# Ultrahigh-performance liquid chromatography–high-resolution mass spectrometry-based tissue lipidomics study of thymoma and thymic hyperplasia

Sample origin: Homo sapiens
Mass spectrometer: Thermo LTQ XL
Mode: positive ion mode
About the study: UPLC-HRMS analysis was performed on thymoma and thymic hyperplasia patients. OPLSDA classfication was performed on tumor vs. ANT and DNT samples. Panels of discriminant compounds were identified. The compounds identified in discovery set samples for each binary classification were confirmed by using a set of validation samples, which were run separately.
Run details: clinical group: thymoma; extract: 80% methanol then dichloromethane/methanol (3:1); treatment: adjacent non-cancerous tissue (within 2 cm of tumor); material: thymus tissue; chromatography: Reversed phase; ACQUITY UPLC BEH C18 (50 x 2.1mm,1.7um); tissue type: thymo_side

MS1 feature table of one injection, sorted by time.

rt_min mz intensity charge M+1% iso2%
0.53 170.033 1.4e4 - - -
0.53 224.865 1.3e4 - - -
0.53 294.938 1.2e4 - - -
0.53 481.267 1.2e4 - - -
0.53 300.884 1.2e4 - - -
0.53 100.075 1.2e4 - - -
0.53 181.009 1.1e4 - - -
0.53 284.910 1.1e4 - - -
0.53 186.149 1.1e4 - - -
0.53 118.082 8.9e3 - - -
0.53 338.324 8.2e3 - - -
0.54 120.065 7.0e4 - - -
0.54 172.133 6.1e4 - - -
0.54 135.003 4.0e4 - - -
0.54 205.097 3.4e4 - - -
0.54 235.181 3.2e4 - - -
0.54 250.178 2.8e4 - - -
0.54 104.115 2.8e4 - - -
0.54 164.909 2.1e4 - - -
0.54 154.881 2.0e4 - - -
0.54 233.079 1.9e4 - - -
0.54 236.162 1.6e4 - - -
0.54 114.893 1.5e4 - - -
0.54 306.264 1.4e4 - - -
0.54 239.148 1.2e4 - - -
0.56 242.926 5.2e4 - - -
0.56 811.319 4.5e4 - - -
0.56 570.244 3.4e4 - - -
0.56 190.912 1.9e4 - - -
0.56 252.136 1.8e4 - - -
0.57 122.924 6.7e4 - - -
0.57 266.152 3.6e4 - - -
0.57 214.180 3.1e4 - - -
0.57 105.042 2.8e4 - - -
0.57 106.049 2.6e4 - - -
0.57 376.262 2.5e4 - - -
0.57 505.409 2.1e4 - - -
0.57 429.252 1.5e4 - - -
0.57 334.295 1.4e4 - - -
0.59 789.465 6.4e4 1 42 -
0.59 391.352 4.3e4 - - -
0.59 773.490 3.8e4 1 50 -
0.59 773.506 3.0e4 - - -
0.59 393.298 2.1e4 - - -
0.59 428.334 1.8e4 - - -
0.59 393.274 1.8e4 - - -
0.59 823.366 1.4e4 - - -
0.59 394.281 1.3e4 - - -
0.59 113.293 1.1e4 - - -
0.60 376.257 5.5e4 - - -
0.60 870.375 3.9e4 - - -
0.60 275.269 3.6e4 - - -
0.60 828.418 3.3e4 - - -
0.60 200.146 2.9e4 - - -
0.60 851.395 2.7e4 - - -
0.60 711.474 2.1e4 - - -
0.60 444.309 1.9e4 - - -
0.60 465.025 1.7e4 - - -
0.60 216.160 1.3e4 - - -
0.60 318.326 1.2e4 - - -
0.60 221.060 9.4e3 - - -
0.60 1142.299 8.7e3 - - -
0.62 356.256 6.0e4 1 18 -
0.62 406.352 5.8e4 - - -
0.62 444.096 5.5e4 - - -
0.62 770.458 4.8e4 1 36 -
0.62 198.275 4.8e4 - - -
0.62 400.281 4.1e4 - - -
0.62 715.532 3.6e4 1 34 -
0.62 488.299 3.3e4 1 34 -
0.62 682.426 3.2e4 1 36 -
0.62 446.093 3.1e4 - - -
0.62 768.535 3.0e4 1 53 -
0.62 477.379 2.8e4 - - -
0.62 190.126 2.7e4 - - -
0.62 377.262 2.6e4 - - -
0.62 828.431 2.2e4 - - -
0.62 796.567 2.2e4 - - -
0.62 818.409 2.1e4 - - -
0.62 453.197 1.8e4 - - -
0.62 192.138 1.6e4 - - -
0.62 133.060 1.6e4 - - -
0.62 114.091 1.2e4 - - -
0.63 283.742 6.8e4 - - -
0.63 846.440 5.8e4 1 84 23
0.63 275.284 5.6e4 - - -
0.63 286.144 5.4e4 - - -
0.63 754.483 3.8e4 1 47 -
0.63 526.289 3.6e4 1 43 -
0.63 200.144 3.6e4 - - -
0.63 437.201 3.3e4 - - -
0.63 846.456 3.2e4 - - -
0.63 693.551 2.7e4 - - -
0.63 273.494 2.4e4 - - -
0.63 852.399 2.4e4 - - -
0.63 108.061 1.8e4 - - -
0.63 530.272 1.5e4 - - -
0.63 200.140 1.3e4 - - -
0.63 256.249 1.1e4 - - -
0.63 272.961 1.0e4 - - -
0.63 198.353 9.6e3 - - -
0.63 392.356 9.4e3 - - -
0.63 283.548 8.6e3 - - -
0.63 793.081 7.5e3 - - -
0.65 198.272 5.4e4 - - -
0.65 312.160 4.4e4 - - -
0.65 264.164 4.4e4 - - -
0.65 605.498 4.2e4 - - -
0.65 200.142 3.7e4 - - -
0.65 732.502 3.5e4 - - -
0.65 275.290 2.6e4 - - -
0.65 660.446 2.5e4 1 54 -
0.65 836.505 1.4e4 - - -
0.65 256.228 1.3e4 - - -
0.65 198.192 1.3e4 - - -
0.65 199.133 1.2e4 - - -
0.65 266.285 1.2e4 - - -
0.65 135.080 1.2e4 - - -
0.65 474.283 1.1e4 - - -
0.65 242.242 9.8e3 - - -
0.65 852.414 9.5e3 - - -
0.65 122.125 9.4e3 - - -
0.65 275.598 8.2e3 - - -
0.66 147.113 5.7e4 - - -
0.66 274.300 5.2e4 2 42 -
0.66 274.242 4.3e4 - - -
0.66 397.269 3.6e4 - - -
0.66 274.233 3.3e4 - - -
0.66 483.247 2.8e4 - - -
0.66 309.221 2.7e4 - - -
0.66 432.214 2.3e4 - - -
0.66 719.465 1.2e4 - - -
0.68 274.250 5.5e4 1 16 -
0.68 244.264 4.9e4 - - -
0.68 274.246 4.2e4 1 21 -
0.68 186.222 2.1e4 - - -
0.68 741.477 2.1e4 2 59 -
0.68 697.953 1.3e4 - - -
0.68 763.490 1.3e4 - - -
0.68 432.200 1.2e4 - - -
0.69 450.203 2.1e4 - - -
0.69 213.149 1.6e4 - - -
0.69 188.176 1.2e4 - - -
0.69 686.459 1.1e4 - - -
0.69 314.269 9.4e3 - - -
0.69 434.384 8.3e3 - - -
0.71 256.264 5.6e4 - - -
0.71 324.274 2.5e4 - - -
0.71 385.269 1.4e4 - - -
0.71 719.966 1.1e4 - - -
0.71 540.410 1.1e4 - - -
0.72 175.119 3.5e4 - - -
0.72 294.243 2.8e4 - - -
0.72 280.248 1.9e4 - - -
0.72 341.243 1.7e4 - - -
0.72 716.508 1.5e4 1 37 -
0.74 597.339 1.3e4 - - -
0.74 664.462 1.2e4 - - -
0.74 461.282 1.2e4 - - -
0.74 619.162 1.2e4 - - -
0.74 598.451 1.1e4 - - -
0.74 270.244 7.5e3 - - -
0.74 312.253 6.8e3 - - -
0.74 350.305 6.1e3 - - -
0.74 314.306 6.0e3 - - -
0.75 509.286 4.2e4 1 19 -
0.75 440.358 3.8e4 1 24 -
0.75 336.230 3.6e4 1 19 -
0.75 314.342 3.1e4 - - -
0.75 620.436 2.9e4 - - -
0.75 156.077 2.9e4 - - -
0.75 484.382 2.2e4 - - -
0.75 553.313 1.9e4 - - -
0.75 170.067 1.9e4 - - -
0.75 423.306 1.8e4 - - -
0.75 328.357 1.6e4 - - -
0.75 714.534 1.3e4 - - -
0.75 638.328 1.1e4 - - -
0.75 493.312 1.1e4 - - -
0.75 528.409 1.1e4 - - -
0.75 286.274 1.0e4 - - -
0.75 272.296 1.0e4 - - -
0.75 656.493 9.6e3 - - -
0.75 442.258 7.9e3 - - -
0.75 392.315 6.7e3 - - -
0.77 334.215 7.2e4 1 13 -
0.77 396.332 7.0e4 1 15 28
0.77 317.115 6.2e4 1 9 -
0.77 465.260 5.9e4 1 20 -
0.77 318.241 5.0e4 1 13 -
0.77 214.253 3.3e4 - - -
0.77 320.256 3.0e4 - - -
0.77 449.286 2.3e4 - - -
0.77 301.141 2.1e4 - - -
0.77 232.206 2.0e4 - - -
0.77 678.212 1.3e4 - - -
0.77 372.310 1.3e4 - - -
0.77 664.160 1.2e4 - - -
0.77 564.295 1.1e4 - - -
0.77 373.234 8.1e3 - - -
0.77 772.577 7.2e3 - - -
0.77 315.301 7.0e3 - - -
0.77 265.144 6.6e3 - - -
0.78 421.235 6.0e4 1 16 -
0.78 472.362 4.3e4 1 18 -
0.78 324.217 3.4e4 - - -
0.78 377.209 3.1e4 - - -
0.78 205.086 1.9e4 - - -
0.78 370.331 1.6e4 - - -
0.78 722.503 1.1e4 - - -
0.78 516.388 9.0e3 - - -
0.78 398.362 8.7e3 - - -
0.78 623.310 8.1e3 - - -
0.78 766.530 7.8e3 - - -
0.78 568.339 6.3e3 - - -
0.80 354.337 3.7e4 1 18 -
0.80 405.261 3.7e4 1 18 -
0.80 116.053 1.3e4 - - -
0.80 372.347 8.7e3 - - -
0.80 415.389 7.6e3 - - -
0.81 502.292 6.2e4 1 19 -
0.81 544.339 4.4e4 1 27 -
0.81 281.295 2.2e4 - - -
0.81 634.451 1.9e4 1 37 -
0.81 291.254 1.9e4 - - -
0.81 371.363 1.7e4 - - -
0.81 361.235 1.4e4 - - -
0.81 678.476 1.4e4 - - -
0.81 147.077 1.0e4 - - -
0.81 228.269 9.3e3 - - -
0.81 442.351 8.5e3 - - -
0.81 830.617 7.1e3 - - -
0.81 534.284 7.0e3 - - -
0.81 413.373 6.3e3 - - -
0.81 494.322 5.9e3 - - -
0.83 418.389 7.0e4 1 14 -
0.83 398.232 3.0e4 - - -
0.83 546.399 2.2e4 1 24 -
0.83 590.424 1.9e4 - - -
0.83 324.290 1.9e4 - - -
0.83 502.372 1.7e4 1 38 -
0.83 368.315 1.4e4 - - -
0.83 337.144 1.2e4 - - -
0.83 530.286 1.1e4 - - -
0.83 366.206 7.8e3 - - -
0.83 264.254 7.8e3 - - -
0.83 429.392 7.4e3 - - -
0.85 316.309 3.9e4 2 34 -
0.85 444.404 3.1e4 1 28 -
0.85 776.571 1.4e4 - - -
0.85 369.347 1.3e4 - - -
0.85 287.222 1.0e4 - - -
0.85 546.353 8.7e3 - - -
0.85 276.233 8.2e3 - - -
0.86 550.446 6.8e4 1 26 -
0.86 644.493 5.4e4 1 22 -
0.86 688.519 4.4e4 1 32 -
0.86 392.258 2.4e4 1 21 -
0.86 523.244 2.4e4 - - -
0.86 732.545 2.0e4 1 32 -
0.86 458.347 1.9e4 - - -
0.86 429.397 1.6e4 - - -
0.86 457.435 1.5e4 1 21 -
0.86 531.272 1.4e4 1 43 -
0.86 366.321 1.4e4 - - -
0.86 410.347 1.3e4 - - -
0.86 414.321 1.2e4 - - -
0.86 506.286 1.2e4 - - -
0.86 370.295 1.1e4 - - -
0.86 631.611 9.6e3 - - -
0.86 427.388 8.7e3 - - -
0.86 252.233 8.4e3 - - -
0.86 355.165 7.5e3 - - -
0.86 566.386 6.6e3 - - -
0.86 384.366 6.3e3 - - -
0.88 600.467 5.4e4 1 28 -
0.88 286.311 4.8e4 1 13 -
0.88 322.295 2.4e4 - - -
0.88 342.337 2.1e4 - - -
0.88 658.508 9.8e3 - - -
0.88 429.416 9.4e3 - - -
0.88 480.156 9.3e3 - - -
0.88 485.287 9.2e3 - - -
0.88 384.325 6.5e3 - - -
0.88 388.393 6.5e3 - - -
0.88 385.339 6.1e3 - - -
0.89 116.143 2.9e4 - - -
0.89 625.623 1.8e4 1 28 -
0.89 368.352 1.3e4 - - -
0.89 654.329 1.2e4 - - -
0.89 526.409 9.6e3 - - -
0.89 674.461 9.5e3 - - -
0.89 384.372 9.3e3 - - -
0.89 597.393 8.6e3 - - -
0.91 583.414 3.3e4 1 40 -
0.91 326.306 2.2e4 - - -
0.91 614.481 1.6e4 1 33 -
0.91 312.326 1.6e4 - - -
0.91 384.335 1.4e4 - - -
0.91 295.275 1.3e4 - - -
0.91 308.258 1.1e4 - - -
0.91 353.353 8.3e3 - - -
0.91 100.075 6.7e3 - - -
0.91 599.409 6.4e3 - - -
0.92 311.014 4.8e4 - - -
0.92 570.457 2.4e4 1 25 -
0.92 436.341 1.8e4 - - -
0.92 390.277 1.5e4 - - -
0.92 452.372 1.4e4 - - -
0.92 581.397 1.3e4 1 47 -
0.92 585.429 9.1e3 1 56 -
0.92 530.324 8.1e3 - - -
0.92 592.344 8.1e3 - - -
0.92 157.134 7.3e3 - - -
0.92 328.358 7.1e3 - - -
0.92 221.061 6.5e3 - - -
0.92 383.363 6.1e3 - - -
0.94 526.430 3.3e4 1 19 -
0.94 374.303 3.0e4 1 16 -
0.94 299.306 1.6e4 - - -
0.94 408.367 1.0e4 - - -
0.94 435.300 9.0e3 - - -
0.94 364.342 6.8e3 - - -
0.94 319.285 5.9e3 - - -
0.94 228.233 5.9e3 - - -
0.96 254.248 5.6e4 - - -
0.96 336.311 5.3e4 1 14 5
0.96 480.308 4.6e4 1 20 -
0.96 482.404 4.0e4 1 15 -
0.96 534.451 3.9e4 1 28 -
0.96 454.292 3.6e4 1 18 -
0.96 268.300 2.6e4 - - -
0.96 490.458 1.5e4 - - -
0.96 361.234 1.4e4 - - -
0.96 309.327 1.2e4 - - -
0.96 346.347 7.3e3 - - -
0.96 370.404 7.0e3 - - -
0.97 438.379 4.0e4 1 20 -
0.97 256.264 4.0e4 - - -
0.97 501.333 2.2e4 1 33 -
0.97 533.503 1.4e4 1 36 -
0.97 328.321 1.4e4 - - -
0.97 446.419 1.3e4 - - -
0.97 461.361 7.9e3 - - -
0.97 443.351 7.7e3 - - -
0.97 275.259 6.5e3 - - -
0.99 256.300 5.6e4 1 11 -
0.99 292.285 1.9e4 - - -
0.99 428.359 1.4e4 - - -
0.99 468.324 7.7e3 - - -
1.00 394.352 3.6e4 - - -
1.00 617.597 2.7e4 1 38 -
1.00 480.344 2.2e4 1 18 -
1.00 384.356 2.2e4 - - -
1.00 351.323 1.8e4 - - -
1.00 804.603 7.5e3 - - -
1.02 364.216 2.2e4 1 14 -
1.02 318.220 1.6e4 - - -
1.02 456.289 1.6e4 - - -
1.02 263.238 1.1e4 - - -
1.02 554.174 1.1e4 - - -
1.02 716.550 9.1e3 1 56 -
1.02 601.333 8.9e3 - - -
1.02 442.346 8.6e3 - - -
1.02 760.576 7.5e3 - - -
1.02 539.048 6.0e3 - - -
1.04 350.327 3.2e4 1 16 -
1.04 325.322 1.9e4 - - -
1.04 376.319 1.6e4 - - -
1.04 672.524 1.4e4 1 34 -
1.04 417.322 1.1e4 1 39 -
1.04 733.516 9.7e3 2 73 -
1.04 755.528 9.6e3 2 106 -
1.04 777.542 8.6e3 2 76 -
1.04 258.222 8.4e3 - - -
1.04 399.192 8.2e3 - - -
1.04 470.341 7.5e3 - - -
1.04 356.316 7.2e3 - - -
1.04 799.554 6.2e3 2 129 -
1.05 314.342 2.6e4 1 13 -
1.05 382.441 1.6e4 - - -
1.05 190.126 1.5e4 - - -
1.05 125.107 1.5e4 - - -
1.05 711.504 1.4e4 2 70 -
1.05 408.292 1.1e4 - - -
1.05 526.312 1.0e4 1 35 -
1.05 898.599 8.8e3 2 100 -
1.05 482.360 8.3e3 - - -
1.05 920.616 7.7e3 2 109 -
1.05 116.053 7.1e3 - - -
1.05 294.279 6.8e3 - - -
1.05 380.352 6.6e3 - - -
1.05 370.368 6.4e3 - - -
1.05 392.293 6.3e3 - - -
1.05 267.983 6.0e3 - - -
1.05 733.527 5.9e3 - - -
1.07 399.394 5.5e4 1 15 -
1.07 113.107 3.3e4 - - -
1.07 270.280 2.6e4 - - -
1.07 464.313 1.9e4 1 17 -
